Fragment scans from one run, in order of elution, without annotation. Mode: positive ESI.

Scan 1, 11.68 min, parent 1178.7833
| m/z | rel. int. |
|---|---|
| 226.951 | 999 |
| 906.831 | 712 |
| 213.052 | 335 |
| 1056.218 | 335 |
| 556.853 | 324 |
| 291.127 | 313 |
| 294.944 | 308 |
| 219.081 | 303 |
| 974.805 | 287 |
| 1178.779 | 287 |

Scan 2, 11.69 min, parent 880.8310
| m/z | rel. int. |
|---|---|
| 226.956 | 999 |
| 472.899 | 766 |
| 217.107 | 461 |
| 474.951 | 430 |
| 608.879 | 409 |
| 741.870 | 357 |
| 216.924 | 347 |
| 611.867 | 347 |
| 676.874 | 331 |
| 284.915 | 316 |

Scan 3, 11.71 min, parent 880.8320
| m/z | rel. int. |
|---|---|
| 404.920 | 999 |
| 226.957 | 658 |
| 472.907 | 574 |
| 430.914 | 518 |
| 336.936 | 439 |
| 610.917 | 388 |
| 469.928 | 336 |
| 362.922 | 280 |
| 255.124 | 275 |
| 786.857 | 275 |

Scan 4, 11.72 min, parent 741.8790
| m/z | rel. int. |
|---|---|
| 336.927 | 999 |
| 265.965 | 625 |
| 226.951 | 582 |
| 404.924 | 323 |
| 362.927 | 320 |
| 200.956 | 302 |
| 378.898 | 255 |
| 577.830 | 255 |
| 145.147 | 219 |
| 158.965 | 216 |

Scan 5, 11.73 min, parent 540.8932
| m/z | rel. int. |
|---|---|
| 200.952 | 999 |
| 135.001 | 460 |
| 226.954 | 239 |
| 158.967 | 221 |
| 538.595 | 208 |
| 538.399 | 188 |
| 130.996 | 165 |
| 239.965 | 150 |
| 132.960 | 147 |
| 175.039 | 147 |

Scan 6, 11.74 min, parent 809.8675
| m/z | rel. int. |
|---|---|
| 150.129 | 999 |
| 336.931 | 365 |
| 226.954 | 337 |
| 151.130 | 314 |
| 472.909 | 306 |
| 404.916 | 298 |
| 227.950 | 295 |
| 401.941 | 292 |
| 200.952 | 270 |
| 498.901 | 270 |

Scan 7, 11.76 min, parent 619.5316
| m/z | rel. int. |
|---|---|
| 619.528 | 999 |
| 226.951 | 799 |
| 336.931 | 389 |
| 415.972 | 282 |
| 373.135 | 278 |
| 158.969 | 265 |
| 284.304 | 243 |
| 377.163 | 243 |
| 260.965 | 230 |
| 265.964 | 222 |

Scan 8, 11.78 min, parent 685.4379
| m/z | rel. int. |
|---|---|
| 619.530 | 999 |
| 685.440 | 421 |
| 620.521 | 223 |
| 226.952 | 219 |
| 430.914 | 216 |
| 615.555 | 132 |
| 107.974 | 130 |
| 158.963 | 120 |
| 298.911 | 112 |
| 344.963 | 107 |

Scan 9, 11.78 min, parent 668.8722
| m/z | rel. int. |
|---|---|
| 226.954 | 999 |
| 158.965 | 514 |
| 200.962 | 514 |
| 311.295 | 514 |
| 175.042 | 374 |
| 362.934 | 374 |
| 602.466 | 352 |
| 431.917 | 307 |
| 465.217 | 307 |
| 495.542 | 307 |

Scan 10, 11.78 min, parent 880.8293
| m/z | rel. int. |
|---|---|
| 226.953 | 999 |
| 336.933 | 492 |
| 338.966 | 492 |
| 540.896 | 431 |
| 430.921 | 422 |
| 469.927 | 413 |
| 265.967 | 385 |
| 92.978 | 342 |
| 362.921 | 319 |
| 106.951 | 314 |

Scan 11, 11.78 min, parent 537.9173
| m/z | rel. int. |
|---|---|
| 200.954 | 999 |
| 158.961 | 601 |
| 129.986 | 394 |
| 265.967 | 313 |
| 226.947 | 310 |
| 410.284 | 291 |
| 171.117 | 243 |
| 254.284 | 229 |
| 492.565 | 221 |
| 535.309 | 217 |

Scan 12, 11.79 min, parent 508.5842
| m/z | rel. int. |
|---|---|
| 508.588 | 999 |
| 460.281 | 180 |
| 106.948 | 145 |
| 158.967 | 131 |
| 155.069 | 127 |
| 227.950 | 127 |
| 437.309 | 125 |
| 268.135 | 122 |
| 371.171 | 122 |
| 282.191 | 118 |

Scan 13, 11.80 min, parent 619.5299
| m/z | rel. int. |
|---|---|
| 619.533 | 999 |
| 336.934 | 197 |
| 330.926 | 166 |
| 434.886 | 164 |
| 226.954 | 155 |
| 145.963 | 146 |
| 135.008 | 134 |
| 555.264 | 130 |
| 485.370 | 125 |
| 106.946 | 121 |

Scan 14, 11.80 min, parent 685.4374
| m/z | rel. int. |
|---|---|
| 619.534 | 999 |
| 685.435 | 697 |
| 620.533 | 362 |
| 226.951 | 196 |
| 150.133 | 126 |
| 329.233 | 124 |
| 129.992 | 121 |
| 362.934 | 113 |
| 429.099 | 113 |
| 276.884 | 112 |

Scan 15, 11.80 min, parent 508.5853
| m/z | rel. int. |
|---|---|
| 508.585 | 999 |
| 371.149 | 173 |
| 373.231 | 128 |
| 158.966 | 120 |
| 505.310 | 115 |
| 129.987 | 113 |
| 200.956 | 113 |
| 506.514 | 113 |
| 308.923 | 108 |
| 270.320 | 105 |

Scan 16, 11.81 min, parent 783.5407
| m/z | rel. int. |
|---|---|
| 647.562 | 999 |
| 648.562 | 902 |
| 362.925 | 714 |
| 226.950 | 693 |
| 649.544 | 473 |
| 242.920 | 344 |
| 648.859 | 344 |
| 122.102 | 333 |
| 472.889 | 328 |
| 599.529 | 317 |

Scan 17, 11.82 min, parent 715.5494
| m/z | rel. int. |
|---|---|
| 647.567 | 999 |
| 226.951 | 450 |
| 648.561 | 303 |
| 649.564 | 270 |
| 362.925 | 265 |
| 649.576 | 189 |
| 510.234 | 147 |
| 378.914 | 144 |
| 310.934 | 140 |
| 271.027 | 137 |

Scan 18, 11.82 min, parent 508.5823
| m/z | rel. int. |
|---|---|
| 508.584 | 999 |
| 270.317 | 139 |
| 158.957 | 111 |
| 251.132 | 107 |
| 287.201 | 107 |
| 506.572 | 101 |
| 301.220 | 97 |
| 200.958 | 96 |
| 256.299 | 92 |
| 305.177 | 92 |

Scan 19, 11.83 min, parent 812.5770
| m/z | rel. int. |
|---|---|
| 150.128 | 999 |
| 226.953 | 359 |
| 404.917 | 339 |
| 270.982 | 216 |
| 265.965 | 191 |
| 151.132 | 183 |
| 200.953 | 182 |
| 158.966 | 180 |
| 362.932 | 156 |
| 472.907 | 133 |

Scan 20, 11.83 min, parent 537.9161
| m/z | rel. int. |
|---|---|
| 200.954 | 999 |
| 226.950 | 848 |
| 158.963 | 790 |
| 129.989 | 784 |
| 291.188 | 354 |
| 482.537 | 331 |
| 197.976 | 290 |
| 255.286 | 290 |
| 150.130 | 285 |
| 265.966 | 273 |

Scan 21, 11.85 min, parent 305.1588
| m/z | rel. int. |
|---|---|
| 305.160 | 999 |
| 136.113 | 289 |
| 241.042 | 264 |
| 91.056 | 193 |
| 290.180 | 157 |
| 303.202 | 142 |
| 242.967 | 127 |

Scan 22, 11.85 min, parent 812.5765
| m/z | rel. int. |
|---|---|
| 150.129 | 999 |
| 404.916 | 214 |
| 226.952 | 208 |
| 151.133 | 182 |
| 472.910 | 131 |
| 362.922 | 128 |
| 265.965 | 119 |
| 336.936 | 112 |
| 135.107 | 99 |
| 200.953 | 99 |

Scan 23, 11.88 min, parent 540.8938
| m/z | rel. int. |
|---|---|
| 200.953 | 999 |
| 135.003 | 284 |
| 482.533 | 237 |
| 226.957 | 234 |
| 538.600 | 204 |
| 276.937 | 196 |
| 282.325 | 196 |
| 283.317 | 174 |
| 301.140 | 169 |
| 405.910 | 159 |

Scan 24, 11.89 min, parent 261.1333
| m/z | rel. int. |
|---|---|
| 189.076 | 999 |
| 198.127 | 999 |
| 257.109 | 935 |
| 244.101 | 822 |
| 175.066 | 806 |
| 187.127 | 709 |
| 245.122 | 596 |
| 160.078 | 274 |

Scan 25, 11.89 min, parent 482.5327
| m/z | rel. int. |
|---|---|
| 482.531 | 999 |
| 258.281 | 141 |
| 268.304 | 87 |
| 230.252 | 81 |
| 242.292 | 81 |
| 480.406 | 80 |
| 129.989 | 76 |
| 255.290 | 76 |
| 279.113 | 75 |
| 283.325 | 74 |

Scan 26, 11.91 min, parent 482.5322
| m/z | rel. int. |
|---|---|
| 482.534 | 999 |
| 254.280 | 259 |
| 129.987 | 221 |
| 464.522 | 172 |
| 282.317 | 145 |
| 134.989 | 143 |
| 465.514 | 136 |
| 230.249 | 126 |
| 232.067 | 116 |
| 243.296 | 114 |

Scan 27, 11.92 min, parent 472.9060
| m/z | rel. int. |
|---|---|
| 200.955 | 999 |
| 135.003 | 199 |
| 129.988 | 161 |
| 132.990 | 145 |
| 265.967 | 140 |
| 158.965 | 136 |
| 201.964 | 120 |
| 135.054 | 116 |
| 229.003 | 116 |
| 471.352 | 110 |

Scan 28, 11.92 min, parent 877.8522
| m/z | rel. int. |
|---|---|
| 226.954 | 999 |
| 404.913 | 575 |
| 430.916 | 534 |
| 401.949 | 408 |
| 608.895 | 391 |
| 472.902 | 371 |
| 469.928 | 342 |
| 265.965 | 322 |
| 498.897 | 306 |
| 647.548 | 285 |

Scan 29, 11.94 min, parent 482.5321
| m/z | rel. int. |
|---|---|
| 482.534 | 999 |
| 140.957 | 276 |
| 254.285 | 265 |
| 258.279 | 181 |
| 255.290 | 132 |
| 230.935 | 109 |
| 255.120 | 107 |
| 180.033 | 102 |
| 195.094 | 97 |
| 464.522 | 93 |

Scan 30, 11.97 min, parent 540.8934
| m/z | rel. int. |
|---|---|
| 200.953 | 999 |
| 226.953 | 291 |
| 158.973 | 256 |
| 135.011 | 245 |
| 129.989 | 211 |
| 282.280 | 154 |
| 296.318 | 135 |
| 197.985 | 122 |
| 539.332 | 122 |
| 330.882 | 116 |

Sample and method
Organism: Homo sapiens
Acquired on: maXis
Preparation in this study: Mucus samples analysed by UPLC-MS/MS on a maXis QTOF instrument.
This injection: material: sinus mucus
Study: CF sinusitis samples
